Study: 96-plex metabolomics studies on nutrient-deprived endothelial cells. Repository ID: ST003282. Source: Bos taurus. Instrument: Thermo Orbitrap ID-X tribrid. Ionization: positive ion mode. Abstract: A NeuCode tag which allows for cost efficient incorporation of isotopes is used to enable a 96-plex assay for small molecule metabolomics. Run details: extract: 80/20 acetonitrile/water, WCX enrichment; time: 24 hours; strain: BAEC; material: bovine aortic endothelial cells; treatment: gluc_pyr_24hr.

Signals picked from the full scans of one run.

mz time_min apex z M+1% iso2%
185.175 27.64 2.0e5 - - -
187.207 27.65 8.6e5 - - -
190.225 27.65 7.2e5 - - -
185.187 27.65 6.6e5 - - -
190.729 27.65 5.6e5 - - -
191.725 27.65 5.4e5 - - -
185.193 27.65 4.2e5 - - -
186.182 27.65 3.9e5 - - -
191.229 27.65 3.5e5 - - -
192.217 27.65 1.8e5 - - -
192.218 27.65 1.6e5 - - -
192.241 27.65 1.2e5 - - -
184.671 27.65 1.0e5 - - -
185.696 27.67 7.4e5 - - -
187.712 27.67 7.0e5 - - -
186.203 27.67 4.2e5 - - -
185.196 27.67 3.3e5 - - -
184.691 27.67 2.1e5 - - -
187.208 27.67 6.2e5 - - -
191.232 27.67 4.8e5 - - -
186.687 27.67 4.1e5 - - -
191.227 27.67 3.9e5 - - -
191.733 27.67 3.9e5 - - -
190.229 27.67 3.6e5 - - -
191.230 27.67 3.0e5 - - -
191.713 27.67 2.6e5 - - -
192.237 27.67 2.2e5 - - -
195.216 27.67 1.5e5 - - -
189.220 27.69 8.2e5 - - -
189.221 27.69 7.5e5 - - -
188.214 27.69 5.6e5 - - -
189.221 27.69 4.6e5 - - -
188.720 27.69 3.8e5 - - -
189.224 27.69 2.7e5 - - -
184.690 27.69 2.5e5 - - -
191.234 27.69 2.4e5 - - -
191.736 27.71 2.4e5 - - -
191.736 27.71 1.8e5 - - -
192.237 27.71 1.8e5 - - -
186.201 27.72 6.3e5 - - -
187.713 27.72 6.0e5 - - -
191.230 27.72 4.3e5 - - -
191.733 27.72 3.3e5 - - -
185.195 27.72 2.1e5 - - -
192.740 27.72 1.1e5 - - -
186.705 27.73 3.4e5 - - -
186.707 27.73 2.9e5 - - -
192.238 27.73 2.6e5 2 37 -
184.691 27.74 2.3e5 - - -
185.176 27.74 1.7e5 - - -
185.702 27.74 1.6e5 - - -
188.214 27.75 9.2e5 - - -
191.223 27.75 5.8e5 - - -
191.229 27.75 3.3e5 - - -
187.209 27.75 3.0e5 - - -
191.232 27.75 2.4e5 - - -
186.204 27.75 2.0e5 - - -
189.727 27.75 1.7e5 - - -
191.738 27.75 1.4e5 - - -
191.235 27.75 1.0e5 - - -
191.222 27.77 4.9e5 - - -
188.214 27.77 2.9e5 - - -
192.733 27.77 1.1e5 - - -
191.226 27.80 2.9e5 - - -
191.229 27.80 3.0e5 - - -
187.207 27.82 5.5e5 - - -
185.188 27.82 2.5e5 - - -
187.257 27.82 1.5e5 - - -
187.715 27.82 1.3e5 - - -
191.231 27.83 2.0e5 - - -
190.229 27.83 1.8e5 - - -
191.232 27.83 1.7e5 - - -
191.234 27.83 1.3e5 - - -
190.228 27.85 1.9e5 - - -
187.211 27.85 1.6e5 - - -
189.225 27.85 1.5e5 - - -
188.720 27.87 2.1e5 - - -
189.726 27.87 1.8e5 - - -
186.043 27.88 5.4e5 - - -
187.714 27.88 1.3e5 - - -
192.237 27.88 1.2e5 - - -
191.230 27.88 1.1e5 - - -
186.705 27.90 1.7e5 - - -
185.195 27.90 1.2e5 - - -
191.224 27.91 2.4e5 - - -
190.729 27.91 2.4e5 - - -
187.712 27.91 1.7e5 - - -
191.231 27.91 1.5e5 - - -
191.733 27.91 1.2e5 - - -
191.233 27.91 1.2e5 - - -
192.238 27.91 9.9e4 - - -
188.213 27.93 3.3e5 - - -
189.703 27.93 1.6e5 - - -
186.685 27.93 1.5e5 - - -
187.208 27.95 2.7e5 - - -
186.202 27.97 1.8e5 - - -
186.706 27.97 1.5e5 - - -
188.214 28.00 2.3e5 - - -
187.256 28.00 1.5e5 - - -
185.193 28.00 1.3e5 - - -
191.231 28.02 1.2e5 - - -
190.729 28.02 1.1e5 - - -
187.210 28.04 1.1e5 - - -
188.216 28.05 1.3e5 - - -
191.228 28.05 1.1e5 - - -
186.250 28.09 1.2e5 - - -
185.046 28.11 4.5e5 - - -
186.202 28.11 1.1e5 - - -
186.203 28.11 1.1e5 - - -
190.229 28.12 1.0e5 - - -
186.043 28.16 4.6e5 1 10 -
187.257 28.25 1.4e5 - - -
186.250 28.42 1.2e5 - - -
186.250 28.50 1.4e5 - - -
186.043 28.54 3.2e5 - - -
187.256 28.54 1.4e5 - - -
185.046 28.56 2.5e5 - - -
186.250 28.60 1.3e5 - - -
186.043 28.73 2.8e5 - - -
186.250 28.74 1.7e5 - - -
186.250 28.80 1.5e5 - - -
186.250 28.93 1.4e5 - - -
189.177 28.95 1.6e5 1 16 6
189.680 28.98 1.6e5 2 14 -
189.680 29.02 1.9e5 1 3 10
196.689 29.28 1.5e5 2 18 -
199.001 29.28 1.9e5 - - -
196.689 29.33 1.2e5 2 13 -
199.001 29.35 2.1e5 - - -
199.999 29.37 1.2e5 - - -
199.001 29.45 2.5e5 - - -
195.216 29.47 9.7e4 - - -
199.001 29.49 2.7e5 - - -
200.997 29.54 1.2e5 - - -
199.001 29.61 2.1e5 - - -
